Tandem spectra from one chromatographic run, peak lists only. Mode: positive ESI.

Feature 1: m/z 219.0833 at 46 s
62.9818 490 | 86.9930 265 | 159.0505 1000 | 177.0612 519 | 219.0830 359

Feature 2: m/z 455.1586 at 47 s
151.0839 49 | 159.0503 106 | 177.0613 51 | 191.0765 304 | 195.0739 358 | 211.1057 83 | 219.0829 1000 | 235.0567 185 | 237.0847 87 | 266.1477 53 | 323.1694 222 | 327.1164 103 | 365.1796 311 | 387.1704 50

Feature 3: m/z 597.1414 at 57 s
176.9876 115 | 191.0030 1000 | 194.9979 202 | 204.9823 272 | 222.9929 412 | 237.0085 154 | 238.0157 91 | 254.0115 164 | 266.0358 97 | 309.0169 171 | 310.0253 781 | 326.0716 871 | 372.0772 412 | 417.0750 532

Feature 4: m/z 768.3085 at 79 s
200.1281 210 | 210.1125 299 | 213.0446 192 | 246.1335 1000 | 258.0425 218 | 264.1439 445 | 275.0451 220 | 314.0561 356 | 315.0635 280 | 329.0552 957 | 388.1294 303 | 389.0767 455 | 445.1497 440 | 448.1493 276

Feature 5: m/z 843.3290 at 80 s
200.1283 213 | 210.1127 269 | 213.0450 143 | 218.1391 161 | 228.1234 174 | 246.1339 1000 | 258.0429 215 | 264.1446 465 | 275.0458 185 | 329.0560 877 | 388.1305 289 | 389.0778 492 | 448.1511 312 | 466.1398 128

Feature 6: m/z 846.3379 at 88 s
246.1335 559 | 247.1367 181 | 258.0419 222 | 259.0452 160 | 260.0433 421 | 264.1441 159 | 312.0744 610 | 319.1165 328 | 320.0642 443 | 371.1481 519 | 391.1380 1000 | 443.1688 506 | 523.1625 190 | 583.1967 356

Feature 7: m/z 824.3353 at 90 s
132.0651 100 | 226.0760 68 | 245.1499 160 | 246.1337 49 | 258.0063 49 | 270.0302 111 | 314.0201 49 | 339.1609 126 | 370.0287 115 | 371.0904 937 | 372.0982 148 | 388.0935 55 | 501.1769 1000 | 561.1989 151

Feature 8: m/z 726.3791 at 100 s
127.0775 115 | 127.0893 878 | 128.0928 154 | 155.0851 681 | 156.0884 168 | 173.0962 97 | 226.1607 162 | 227.1637 78 | 254.1562 365 | 255.1590 224 | 283.1476 133 | 329.1904 1000 | 330.1933 814 | 398.2144 575

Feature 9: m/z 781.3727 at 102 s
127.0866 46 | 132.0655 42 | 155.0815 35 | 229.1184 1000 | 254.1501 64 | 286.1403 124 | 385.2086 428

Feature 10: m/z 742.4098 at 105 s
127.0893 56 | 141.1053 66 | 155.0850 50 | 169.1010 110 | 187.1121 54 | 226.1242 68 | 244.1042 64 | 244.1352 742 | 254.1562 63 | 297.1998 108 | 301.1582 236 | 325.1951 165 | 400.1644 63 | 400.2296 1000

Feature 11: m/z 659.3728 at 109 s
127.0865 61 | 143.1180 30 | 155.0814 47 | 187.1077 1000 | 244.1292 243 | 343.1972 463

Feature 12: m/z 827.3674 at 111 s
130.0652 92 | 188.0710 665 | 189.0873 897 | 205.0977 230 | 230.0818 153 | 247.1086 173 | 262.1083 116 | 301.1196 108 | 319.1301 159 | 320.1143 358 | 337.1407 655 | 361.1407 77 | 451.1739 251 | 469.1862 1000

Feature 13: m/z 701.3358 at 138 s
132.0676 101 | 143.0838 107 | 155.0840 73 | 171.0794 84 | 205.1009 1000 | 223.1117 92 | 233.0965 863 | 245.1179 518 | 251.1074 62 | 269.1184 110 | 302.1407 134 | 346.1830 462 | 403.2060 538 | 647.3162 384

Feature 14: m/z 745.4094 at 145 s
86.0618 126 | 127.0894 49 | 143.0848 49 | 143.1210 34 | 159.0801 44 | 171.0803 151 | 272.1312 270 | 286.1835 38 | 290.0847 31 | 290.1019 81 | 290.1421 1000 | 442.2426 35 | 460.2559 97

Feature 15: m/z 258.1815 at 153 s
70.0651 1000 | 124.1121 36 | 166.1340 640 | 258.1815 129

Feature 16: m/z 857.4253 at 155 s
127.0863 67 | 205.0969 400 | 229.1544 112 | 233.0918 190 | 286.1766 121 | 307.1648 88 | 325.1768 111 | 326.1785 80 | 361.1957 105 | 364.1863 1000 | 370.2079 71 | 382.1981 211 | 418.2198 127 | 440.2006 216

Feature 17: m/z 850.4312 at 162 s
143.0816 31 | 171.0766 93 | 177.1025 33 | 183.1494 30 | 229.1550 504 | 260.1244 1000 | 286.1768 47 | 387.2243 271 | 464.2138 127

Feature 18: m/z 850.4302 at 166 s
120.0808 36 | 171.0765 93 | 177.1024 38 | 229.1549 514 | 260.1243 1000 | 286.1768 49 | 387.2243 267 | 406.2090 40 | 416.1932 43 | 434.2038 110 | 464.2137 118

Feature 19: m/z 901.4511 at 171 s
165.0661 57 | 183.1494 45 | 193.0610 188 | 209.0925 78 | 229.1551 1000 | 237.0874 218 | 273.1091 86 | 286.1769 200 | 364.1871 153 | 387.2248 55 | 421.2092 294 | 465.2348 831 | 501.2555 609 | 519.2629 229

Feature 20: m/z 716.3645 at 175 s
116.0723 247 | 120.0826 117 | 127.0885 86 | 155.0840 91 | 166.0561 50 | 187.1109 122 | 199.1112 87 | 244.1336 121 | 263.1106 426 | 263.1436 310 | 320.1337 175 | 353.1884 84 | 417.1890 1000 | 454.2389 84

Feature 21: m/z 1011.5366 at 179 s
155.0813 46 | 173.0920 48 | 205.0972 455 | 233.0921 502 | 269.1134 85 | 318.1815 44 | 346.1761 326 | 364.1866 58 | 403.1985 301 | 440.2503 94 | 518.2602 1000 | 536.2708 80 | 554.2814 59 | 572.2921 451

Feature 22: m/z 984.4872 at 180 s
155.0814 55 | 205.0971 512 | 223.1078 50 | 233.0921 517 | 251.1026 45 | 269.1136 76 | 346.1761 331 | 364.1861 50 | 403.1982 304 | 440.2503 88 | 518.2600 1000 | 536.2709 77 | 554.2812 56 | 572.2923 393

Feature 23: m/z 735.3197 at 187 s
108.0460 65 | 127.0885 42 | 205.0766 52 | 205.1006 1000 | 223.1116 69 | 233.0963 285 | 318.1510 44 | 346.1463 38 | 403.1691 204 | 472.2282 84 | 522.2444 192 | 546.2662 48 | 550.2401 320 | 681.3007 285

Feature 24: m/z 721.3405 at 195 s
127.0886 166 | 155.0840 111 | 205.0769 60 | 205.1009 1000 | 223.1118 66 | 233.0965 742 | 269.1189 67 | 279.1396 198 | 332.1669 489 | 336.1618 111 | 389.1904 385 | 622.2562 62 | 667.3220 446 | 721.3369 139

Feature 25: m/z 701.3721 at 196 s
116.0725 179 | 127.0887 46 | 155.0842 154 | 173.0953 250 | 200.1319 36 | 251.1439 111 | 261.1285 172 | 270.1145 57 | 270.1502 1000 | 279.1399 199 | 297.1514 54 | 360.1991 137 | 378.2107 257 | 647.3530 111

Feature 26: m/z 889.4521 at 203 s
164.1070 296 | 200.1281 186 | 277.1552 534 | 305.1501 190 | 362.1709 182 | 435.2244 190 | 445.2082 138 | 463.2187 476 | 516.2443 142 | 534.2552 495 | 591.2774 1000 | 676.3652 229 | 704.3600 957 | 835.4166 835

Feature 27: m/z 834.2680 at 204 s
235.0815 36 | 286.0400 36 | 292.1044 82 | 314.0349 100 | 316.0504 60 | 333.0526 111 | 358.0467 40 | 375.0514 46 | 377.1929 42 | 382.0877 33 | 405.1874 51 | 483.0951 109 | 574.1508 1000 | 577.2342 34

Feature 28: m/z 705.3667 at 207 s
86.0977 213 | 116.0724 198 | 193.0643 291 | 209.0958 136 | 237.0915 583 | 350.1781 390 | 375.1746 310 | 393.1856 160 | 419.2016 1000 | 437.2124 584 | 518.2710 443 | 536.2820 290 | 554.2944 154 | 572.3055 148

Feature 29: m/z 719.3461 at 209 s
86.0977 226 | 127.0886 114 | 132.0676 177 | 171.0794 90 | 221.1326 1000 | 249.1282 429 | 263.1439 125 | 364.1577 126 | 416.2229 81 | 417.2216 112 | 421.1812 673 | 506.2707 202 | 534.2659 437 | 665.3293 164

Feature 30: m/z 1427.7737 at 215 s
254.1136 163 | 272.1247 140 | 382.1741 105 | 426.2740 95 | 485.2734 269 | 495.2557 115 | 513.2678 275 | 552.2808 149 | 570.2901 117 | 644.3268 368 | 655.3798 263 | 665.3624 268 | 683.3730 770 | 814.4308 1000

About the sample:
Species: Burkholderia
Instrument: Orbitrap ID-X
Extract: butanol
Medium: 2S4G
Method: Orbitrap ID-X LC-MS/MS
Data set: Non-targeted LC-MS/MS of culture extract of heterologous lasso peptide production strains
